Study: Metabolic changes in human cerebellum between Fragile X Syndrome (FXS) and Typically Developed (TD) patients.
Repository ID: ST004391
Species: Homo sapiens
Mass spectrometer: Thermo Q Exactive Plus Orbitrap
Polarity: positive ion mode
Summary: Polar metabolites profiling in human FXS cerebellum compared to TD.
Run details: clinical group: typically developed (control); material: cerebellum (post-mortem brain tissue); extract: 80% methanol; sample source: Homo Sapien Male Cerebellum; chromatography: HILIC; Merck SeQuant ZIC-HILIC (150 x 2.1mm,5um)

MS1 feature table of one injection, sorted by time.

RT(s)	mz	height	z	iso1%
6	126.128	1.3e5	-	-
6	168.138	2.0e4	-	-
8	183.186	7.2e4	-	-
11	610.576	2.3e4	-	-
11	182.009	2.2e4	-	-
11	163.123	2.1e4	-	-
11	168.065	1.7e4	-	-
12	216.158	2.9e4	-	-
13	83.061	3.3e5	-	-
13	201.160	2.0e4	-	-
13	165.102	1.9e4	-	-
15	98.097	3.0e5	-	-
15	600.467	2.1e4	-	-
16	134.081	2.6e4	-	-
16	150.091	2.2e4	-	-
18	836.769	1.8e4	-	-
18	132.166	1.8e4	-	-
18	138.091	1.8e4	-	-
19	140.082	2.4e4	-	-
19	418.379	2.1e4	-	-
21	382.041	4.2e4	-	-
21	272.258	3.1e4	-	-
21	195.088	2.7e4	-	-
21	126.103	2.4e4	-	-
21	182.085	2.4e4	-	-
21	176.143	2.1e4	-	-
22	114.092	2.9e5	-	-
22	452.394	2.4e4	-	-
22	294.227	2.3e4	-	-
22	255.111	2.1e4	-	-
24	162.076	2.6e4	-	-
25	194.154	2.5e4	-	-
25	156.102	2.4e4	-	-
25	214.180	2.2e4	-	-
25	164.136	2.1e4	-	-
27	466.410	2.5e4	-	-
27	134.081	2.4e4	-	-
28	169.072	3.0e4	-	-
28	156.077	2.4e4	-	-
28	371.327	1.6e4	-	-
30	124.087	5.6e4	-	-
30	235.913	3.1e4	-	-
30	308.279	2.3e4	-	-
30	129.139	2.2e4	-	-
30	193.122	1.8e4	-	-
31	116.962	2.7e4	-	-
31	150.113	2.7e4	-	-
31	216.123	2.3e4	-	-
31	866.814	2.1e4	-	-
31	839.787	1.9e4	-	-
33	130.154	4.5e4	-	-
33	241.180	2.6e4	-	-
33	240.142	2.3e4	-	-
33	577.469	2.2e4	-	-
33	532.409	2.0e4	-	-
33	164.107	1.6e4	-	-
34	113.112	3.8e4	-	-
34	226.180	2.7e4	-	-
34	134.081	2.6e4	-	-
34	165.102	2.1e4	-	-
34	129.066	1.9e4	-	-
34	199.011	1.7e4	-	-
35	154.123	2.5e4	-	-
37	114.092	3.2e5	-	-
37	233.915	1.6e5	-	-
37	74.098	1.6e5	-	-
37	145.986	6.3e4	-	-
37	382.041	6.3e4	-	-
37	88.073	4.0e4	-	-
37	364.342	2.8e4	-	-
37	98.985	2.8e4	-	-
37	209.069	2.4e4	-	-
37	230.175	2.4e4	-	-
37	155.047	2.2e4	-	-
37	297.242	2.1e4	-	-
37	388.211	1.8e4	-	-
38	158.096	3.4e5	-	-
38	328.295	2.7e4	-	-
38	219.174	2.7e4	-	-
38	235.080	1.8e4	-	-
38	138.091	1.6e4	-	-
40	134.081	3.2e4	-	-
40	112.018	2.7e4	-	-
40	936.892	2.6e4	-	-
40	229.235	2.0e4	-	-
41	141.139	3.1e5	-	-
41	130.154	5.6e4	-	-
41	139.087	2.3e4	-	-
41	201.160	2.3e4	-	-
41	227.175	2.0e4	-	-
41	150.091	1.8e4	-	-
41	208.133	1.7e4	-	-
41	258.243	1.6e4	-	-
43	130.163	4.0e4	-	-
43	131.156	3.8e4	-	-
43	296.045	2.4e4	-	-
43	822.752	2.4e4	-	-
43	198.080	2.2e4	-	-
43	132.089	1.9e4	-	-
44	127.073	2.6e4	-	-
44	130.166	2.2e4	-	-
44	126.066	2.1e4	-	-
46	132.166	3.2e4	-	-
46	610.576	2.2e4	-	-
46	294.206	2.1e4	-	-
46	164.067	1.6e4	-	-
47	130.155	5.9e4	-	-
47	377.229	2.9e4	-	-
47	117.066	2.6e4	-	-
47	152.107	2.5e4	-	-
47	121.040	2.3e4	-	-
49	130.164	6.3e4	-	-
49	150.128	2.5e4	-	-
49	200.165	2.1e4	-	-
49	168.123	2.1e4	-	-
49	87.045	1.8e4	-	-
50	84.064	2.5e4	-	-
50	140.082	2.0e4	-	-
52	131.165	3.1e4	-	-
52	622.442	2.3e4	-	-
52	422.384	1.8e4	-	-
52	202.144	1.6e4	-	-
53	113.103	4.2e4	-	-
53	180.102	3.4e4	-	-
53	82.066	2.5e4	-	-
53	176.092	2.1e4	-	-
53	184.133	2.0e4	-	-
54	212.105	5.3e4	-	-
54	174.112	2.7e4	-	-
54	332.331	2.6e4	-	-
54	124.076	2.5e4	-	-
54	173.165	2.1e4	-	-
56	205.086	3.2e4	-	-
56	156.077	2.2e4	-	-
56	369.384	1.8e4	-	-
57	128.071	2.7e4	-	-
57	111.044	2.6e4	-	-
57	117.960	2.5e4	-	-
57	370.233	2.4e4	-	-
57	667.641	2.2e4	-	-
57	164.136	2.0e4	-	-
57	153.091	1.9e4	-	-
57	138.091	1.9e4	-	-
57	188.092	1.6e4	-	-
59	212.105	4.5e4	-	-
59	129.066	2.1e4	-	-
59	231.134	1.9e4	-	-
59	107.049	1.7e4	-	-
60	124.087	5.1e4	-	-
60	244.227	2.6e4	-	-
60	150.091	2.5e4	-	-
60	223.119	2.2e4	-	-
62	622.442	2.8e4	-	-
62	639.610	2.5e4	-	-
62	118.069	2.2e4	-	-
62	195.138	1.9e4	-	-
63	147.065	2.3e4	-	-
63	280.096	2.1e4	-	-
63	611.184	2.0e4	-	-
63	162.907	1.9e4	-	-
63	169.097	1.9e4	-	-
63	165.139	1.9e4	-	-
63	350.326	1.8e4	-	-
63	126.066	1.8e4	-	-
65	114.092	3.3e5	-	-
65	122.086	2.4e4	-	-
65	241.180	2.2e4	-	-
65	133.064	1.9e4	-	-
66	149.060	3.0e4	-	-
66	181.060	1.9e4	-	-
68	137.025	2.5e4	-	-
68	144.102	2.3e4	-	-
68	544.457	2.2e4	-	-
68	159.157	2.1e4	-	-
68	431.330	1.9e4	-	-
68	207.018	1.7e4	-	-
69	75.100	2.8e5	-	-
69	344.227	2.6e4	-	-
69	187.108	2.6e4	-	-
69	878.813	2.2e4	-	-
69	401.247	2.1e4	-	-
69	90.093	1.6e4	-	-
71	134.081	3.5e4	-	-
71	112.018	2.5e4	-	-
71	131.997	2.1e4	-	-
71	171.142	2.1e4	-	-
72	164.107	2.6e4	-	-
72	121.040	2.4e4	-	-
72	669.621	2.3e4	-	-
72	610.576	2.1e4	-	-
72	100.051	2.0e4	-	-
72	188.107	1.9e4	-	-
72	212.109	1.9e4	-	-
73	87.092	3.2e5	-	-
73	114.092	3.0e5	-	-
73	216.123	3.5e4	-	-
73	211.169	2.3e4	-	-
73	256.263	2.0e4	-	-
73	353.120	1.8e4	-	-
73	839.788	1.7e4	-	-
